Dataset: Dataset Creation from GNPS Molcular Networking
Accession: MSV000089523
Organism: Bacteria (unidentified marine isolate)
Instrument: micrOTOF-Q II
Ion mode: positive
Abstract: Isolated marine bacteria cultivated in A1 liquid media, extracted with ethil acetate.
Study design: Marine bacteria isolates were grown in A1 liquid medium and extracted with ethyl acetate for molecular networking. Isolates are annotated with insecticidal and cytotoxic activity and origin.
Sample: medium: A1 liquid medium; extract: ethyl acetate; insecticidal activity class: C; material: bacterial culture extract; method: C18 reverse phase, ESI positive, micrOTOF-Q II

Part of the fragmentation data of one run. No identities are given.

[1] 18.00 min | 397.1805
[397.1754,3],[381.2702,2],[379.2330,3],[309.1393,3],[308.1413,15],[281.1441,24],[280.1446,100],[276.1923,2],[105.0652,3],[98.0960,4]

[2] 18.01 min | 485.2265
[485.2276,100],[483.2859,14],[469.2168,7],[432.3126,10],[431.3210,16],[413.3181,17],[397.2506,7],[386.1893,8],[354.1858,21],[101.0618,10]

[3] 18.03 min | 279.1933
[279.1945,100],[277.1816,33],[263.2270,34],[261.1784,19],[259.0890,19],[249.9727,19],[135.0877,30],[132.0500,21],[107.0104,21],[105.0643,29]

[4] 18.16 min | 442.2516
[442.2544,50],[440.2085,25],[425.2466,41],[424.2463,100],[406.2411,52],[387.3143,29],[279.1858,22],[263.1612,90],[111.0440,25],[109.0981,41]

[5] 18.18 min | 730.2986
[730.2962,98],[728.4797,100],[727.4798,81],[486.3203,19],[392.2381,38],[367.1338,18],[323.2592,51],[316.3170,66],[281.1033,34],[272.2982,42]

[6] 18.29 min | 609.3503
[609.3521,61],[447.2877,23],[443.3188,29],[411.2757,24],[313.2303,23],[286.2621,35],[285.2367,100],[273.2928,47],[272.2934,74],[111.0785,29]

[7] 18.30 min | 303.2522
[285.1886,80],[111.1133,95],[110.1149,53],[107.0526,34],[105.0744,54],[103.0486,62],[96.0756,38],[95.0800,100],[93.0679,34],[91.0521,52]

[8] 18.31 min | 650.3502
[650.3448,100],[648.7791,7],[404.2216,8],[382.2435,8],[350.2522,12],[347.0903,8],[338.2407,13],[333.1617,14],[280.2595,7],[109.0619,9]

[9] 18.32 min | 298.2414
[296.1063,87],[283.1839,66],[281.2018,79],[239.1648,79],[134.0837,66],[133.1025,79],[110.1025,71],[105.0605,75],[95.0745,72],[91.0481,100]

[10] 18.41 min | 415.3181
[415.3220,100],[413.3043,12],[397.3092,5],[380.2968,5],[338.2680,8],[302.0946,6],[292.2650,6],[269.1856,4],[111.0415,4],[105.0690,6]

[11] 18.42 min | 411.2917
[411.2916,100],[393.2711,11],[375.2724,5],[320.2472,8],[303.1555,4],[292.2619,9],[285.1832,5],[109.0925,6],[107.0837,4],[105.0703,5]

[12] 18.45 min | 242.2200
[182.1836,32],[123.1169,62],[117.0705,25],[115.0543,27],[110.0949,25],[109.0982,100],[105.0316,25],[96.0835,43],[95.0836,48],[91.0460,31]

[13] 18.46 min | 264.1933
[262.2514,66],[250.9993,34],[181.1177,69],[129.9259,48],[123.0783,100],[122.1009,47],[109.0622,34],[106.0611,72],[95.0819,69],[92.0531,76]

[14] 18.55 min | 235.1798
[157.0925,18],[135.1028,19],[131.0791,31],[122.0570,21],[121.0646,45],[119.0987,26],[117.0702,20],[108.0071,19],[105.0616,89],[91.0446,100]

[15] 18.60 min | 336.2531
[336.2523,100],[271.1808,2],[117.0670,2],[113.0196,4],[107.0718,2],[105.0672,2],[103.0485,2],[100.9923,2],[96.0380,13],[95.0827,2]

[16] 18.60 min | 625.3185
[625.3262,100],[623.4227,8],[622.4256,11],[490.1847,10],[339.0773,9],[319.1014,8],[316.3128,12],[310.1616,9],[277.0777,9],[272.2933,19]

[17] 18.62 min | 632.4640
[632.4641,100],[630.4681,22],[595.4317,34],[415.2469,35],[396.3181,41],[394.3126,21],[380.3018,27],[316.3128,22],[315.3058,27],[272.2960,32]

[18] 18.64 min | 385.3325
[383.2685,37],[367.3200,16],[351.2891,19],[350.3019,45],[333.2953,16],[332.2932,100],[308.2963,15],[290.2821,80],[129.1042,15],[96.0770,17]

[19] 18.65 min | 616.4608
[600.4276,14],[599.4360,37],[582.1934,8],[407.2982,13],[349.2626,17],[291.2129,26],[273.2972,20],[272.2929,100],[117.0907,13],[105.0726,6]

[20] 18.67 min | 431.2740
[429.2956,20],[413.2691,17],[412.3002,17],[398.3069,19],[385.2749,46],[337.2392,11],[300.1813,100],[186.1476,16],[133.0868,15],[130.0630,12]

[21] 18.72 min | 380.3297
[380.3309,100],[378.1765,1],[365.3018,1],[364.3003,1],[105.0666,1],[99.0979,1],[98.0924,12]

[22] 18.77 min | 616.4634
[616.4637,78],[600.4509,19],[599.4359,100],[425.3105,12],[407.2938,15],[367.2441,12],[350.2893,11],[349.2609,14],[291.2185,34],[117.0871,37]

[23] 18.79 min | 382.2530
[380.3300,100],[380.1325,1],[364.3026,2],[105.0664,2],[99.0940,3],[98.0939,12]

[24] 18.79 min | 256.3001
[256.2985,100],[148.1638,5],[129.0526,4],[123.0781,17],[121.1005,12],[119.0817,5],[111.0763,4],[105.0667,23],[103.0535,11],[91.0514,5]

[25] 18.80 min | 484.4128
[484.4055,100],[482.2413,6],[450.2678,4],[429.3083,8],[408.2163,4],[404.2269,4],[296.3007,5],[272.1108,4],[271.0781,5],[119.0808,4]

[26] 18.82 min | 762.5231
[760.4048,48],[453.2612,68],[431.2744,66],[404.2347,100],[403.2136,41],[402.2049,49],[394.2952,50],[394.2052,50],[392.2208,72],[332.2885,41]

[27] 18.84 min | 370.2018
[368.1824,13],[353.1951,11],[352.1880,37],[333.2870,6],[332.2895,13],[269.2653,17],[268.2626,100],[255.0607,5],[144.0768,7],[95.0851,8]

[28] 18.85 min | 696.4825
[591.4362,41],[453.2682,54],[397.2484,53],[393.1683,40],[382.2552,49],[377.2025,41],[343.1106,41],[309.2681,100],[265.2473,61],[117.0890,53]

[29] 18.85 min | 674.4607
[640.4489,53],[460.2932,46],[459.2953,100],[424.2322,49],[367.2546,58],[357.1652,47],[265.2451,69],[133.0919,48],[109.1051,55],[93.0638,51]

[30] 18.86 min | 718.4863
[716.3790,42],[683.5132,36],[503.3069,100],[397.2317,44],[392.1769,36],[354.2514,32],[342.2627,28],[337.2191,34],[311.2267,29],[309.2763,45]

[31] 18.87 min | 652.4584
[650.3497,93],[649.3426,100],[547.3058,7],[529.3167,6],[485.3113,5],[404.2313,6],[397.2532,7],[354.3757,5],[322.2365,7],[265.2641,5]

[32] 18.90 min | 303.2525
[301.2497,5],[287.2129,6],[271.1369,6],[256.1693,5],[123.0782,5],[109.0967,5],[97.0984,5],[95.0756,5],[92.0510,4],[91.0503,100]

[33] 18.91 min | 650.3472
[650.3385,100],[648.5904,4],[648.4681,5],[487.2727,4],[397.3354,4],[371.2110,3],[353.2025,5],[331.2259,3],[322.2328,3],[304.2526,3]

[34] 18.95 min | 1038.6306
[1038.6340,100],[649.3356,14],[641.4070,12],[541.3152,16],[426.2891,14],[413.3279,20],[397.2410,13],[383.2175,12],[371.2130,25],[354.2224,12]

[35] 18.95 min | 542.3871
[540.3121,63],[540.2153,74],[507.3949,55],[487.3449,68],[440.1935,57],[367.2086,54],[327.2137,100],[323.0843,55],[265.2363,78],[130.0377,66]

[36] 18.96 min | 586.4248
[586.4259,33],[554.3286,31],[551.4152,47],[422.2765,32],[371.2359,100],[359.1594,25],[353.2062,27],[336.2981,31],[300.0704,28],[93.0669,32]

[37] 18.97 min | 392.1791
[392.1842,100],[390.3487,44],[376.2402,9],[375.2858,8],[362.2309,8],[355.2949,9],[290.1468,11],[265.1130,9],[107.0498,8],[105.0724,14]

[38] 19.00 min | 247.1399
[135.0902,62],[130.0429,100],[124.1015,16],[123.0414,14],[120.0834,40],[113.0118,66],[109.0692,39],[108.0567,14],[107.0706,36],[106.0652,43]

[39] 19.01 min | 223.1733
[145.1170,32],[133.0852,31],[124.0851,32],[119.0800,32],[117.0793,37],[109.0989,100],[107.0842,43],[95.0811,63],[93.0613,31],[91.0475,32]

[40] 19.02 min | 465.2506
[463.2359,100],[448.2769,34],[431.3018,47],[411.2657,33],[395.3000,56],[368.2045,37],[353.1290,36],[352.1594,44],[346.1671,32],[107.0503,50]

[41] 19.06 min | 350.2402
[348.2379,23],[299.2387,25],[281.2235,47],[277.2112,36],[275.1895,22],[249.1645,15],[248.1553,15],[110.0589,41],[107.0504,100],[105.0687,29]

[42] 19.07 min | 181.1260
[163.0869,38],[135.1075,43],[125.0684,31],[119.0839,28],[115.0476,27],[109.0950,38],[107.0796,100],[105.0711,65],[93.0717,56],[91.0461,46]

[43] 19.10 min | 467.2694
[467.2713,100],[465.2510,2],[431.3459,3],[417.3212,2],[413.2904,3],[395.2890,4],[368.2013,4],[355.1840,4],[354.1850,27],[325.2288,2]

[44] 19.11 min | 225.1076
[225.1053,9],[207.0916,6],[206.0794,13],[205.0638,4],[169.0798,6],[168.0668,7],[142.0521,4],[140.0475,15],[115.0524,100],[113.0328,5]

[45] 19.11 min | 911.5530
[470.2794,10],[469.9110,2],[469.2733,42],[468.2769,100],[467.2713,79],[364.3249,3],[356.1945,6],[355.1918,8],[354.1899,19],[289.0659,2]

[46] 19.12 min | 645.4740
[645.4785,100],[643.4709,4],[628.4719,6],[627.4241,7],[419.3090,4],[322.2087,4],[311.2045,5],[304.2549,4],[303.2522,20],[285.2487,4]

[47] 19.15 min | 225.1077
[225.1051,9],[207.0955,7],[206.0832,4],[205.0777,4],[169.0768,16],[168.0650,6],[142.0609,7],[140.0473,14],[116.0560,10],[115.0535,100]

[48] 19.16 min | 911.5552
[555.2697,7],[538.3370,5],[483.2362,5],[470.2679,11],[469.2753,48],[468.2718,100],[467.2727,80],[401.3187,5],[355.1841,25],[354.1869,27]

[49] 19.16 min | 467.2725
[467.2734,100],[465.2580,3],[380.3297,10],[355.1982,4],[354.1922,15],[269.1432,3],[111.0751,3],[105.0702,6],[103.0486,4],[98.0933,3]

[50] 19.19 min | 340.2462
[338.2583,100],[324.2906,98],[313.0744,23],[306.2795,24],[282.2895,20],[266.2247,36],[265.2193,50],[264.2693,72],[113.0607,30],[95.0811,27]

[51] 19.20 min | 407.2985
[388.2371,100],[367.2259,57],[356.2570,94],[355.2651,69],[354.2950,58],[310.3557,57],[295.1713,83],[280.0955,57],[279.1032,58],[105.0754,56]

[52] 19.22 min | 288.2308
[286.3368,42],[246.2141,28],[141.1235,30],[137.0819,28],[127.1093,27],[123.1183,34],[110.0750,28],[107.0818,31],[106.0768,31],[105.0685,100]

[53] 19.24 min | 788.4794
[788.4847,100],[772.4510,13],[771.4373,15],[533.2847,8],[434.1965,13],[380.2461,12],[270.0825,7],[121.0701,7],[106.0710,9],[105.0690,38]

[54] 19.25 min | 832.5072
[533.2822,75],[500.2289,49],[467.2737,49],[428.2967,63],[402.2239,50],[389.2336,45],[380.2393,88],[358.2494,45],[339.2885,56],[105.0701,100]

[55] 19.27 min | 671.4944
[671.4924,100],[501.3794,4],[500.3858,6],[364.2817,6],[356.2089,5],[338.2642,5],[324.2534,4],[323.2297,4],[316.1137,5],[305.1740,4]

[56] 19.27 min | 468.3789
[468.3835,100],[466.2762,4],[451.3045,4],[382.3339,5],[381.3318,6],[380.3261,51],[370.3142,3],[105.0689,7],[99.0905,2],[98.0939,13]

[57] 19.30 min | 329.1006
[329.0989,100],[326.1065,7],[313.1907,12],[293.1782,7],[265.2151,7],[118.0369,16],[106.0759,7],[105.0691,15],[104.9662,7],[98.9999,7]

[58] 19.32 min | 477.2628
[475.2839,100],[460.2279,79],[430.2731,74],[407.2834,96],[387.2587,68],[361.2808,91],[339.1097,70],[333.1592,73],[328.2162,90],[105.0704,71]

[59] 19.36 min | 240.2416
[149.1062,53],[146.0707,54],[135.0708,54],[124.1100,48],[122.1418,56],[121.1071,57],[117.0531,51],[111.1105,47],[105.0651,81],[101.0537,100]

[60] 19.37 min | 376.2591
[376.2614,100],[347.2168,6],[346.2142,24],[318.1878,4],[304.1666,14],[302.1471,3],[288.1332,3],[277.1471,23],[276.1341,3],[265.2103,3]
